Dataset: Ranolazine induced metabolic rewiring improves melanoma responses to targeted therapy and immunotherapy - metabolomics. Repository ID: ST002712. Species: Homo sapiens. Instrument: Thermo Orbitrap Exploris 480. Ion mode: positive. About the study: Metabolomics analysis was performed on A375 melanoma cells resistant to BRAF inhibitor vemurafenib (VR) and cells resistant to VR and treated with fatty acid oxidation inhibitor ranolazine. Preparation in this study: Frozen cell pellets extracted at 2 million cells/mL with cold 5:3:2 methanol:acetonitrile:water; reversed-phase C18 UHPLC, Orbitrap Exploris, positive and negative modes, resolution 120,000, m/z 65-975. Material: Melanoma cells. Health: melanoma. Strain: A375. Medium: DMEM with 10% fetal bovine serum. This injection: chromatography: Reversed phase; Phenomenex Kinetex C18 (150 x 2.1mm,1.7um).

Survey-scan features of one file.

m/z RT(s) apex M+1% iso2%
833.588 128 6.1e4 - -
440.358 128 5.2e4 - -
101.071 128 7.1e5 - -
74.060 128 5.9e5 - -
88.076 128 3.0e5 - -
299.183 128 2.4e5 - -
96.068 128 1.1e5 - -
198.185 129 6.1e5 13 -
327.008 129 6.0e5 - -
329.005 129 5.9e5 - -
311.185 129 2.4e5 - -
294.227 129 2.1e5 - -
421.266 129 1.8e5 - -
277.201 129 1.6e5 - -
331.002 129 1.5e5 - -
242.211 129 1.4e5 - -
155.994 129 9.0e4 - -
183.988 129 7.9e4 - -
225.149 129 7.4e4 - -
194.154 129 5.3e4 - -
423.740 129 5.3e4 - -
500.277 129 2.0e5 - -
171.138 129 1.8e5 - -
384.322 129 1.2e5 - -
393.286 129 1.1e5 - -
253.180 129 9.1e4 - -
343.266 129 7.8e4 - -
401.250 129 7.1e4 - -
785.085 129 6.3e4 - -
299.222 129 5.7e4 - -
316.321 129 5.7e4 - -
148.087 129 6.0e4 - -
213.076 129 4.7e4 - -
112.520 129 7.4e4 - -
578.273 129 6.2e4 - -
119.082 129 5.6e4 - -
117.102 129 5.1e4 - -
394.142 130 3.4e5 - -
377.115 130 1.6e5 - -
151.112 130 1.2e5 - -
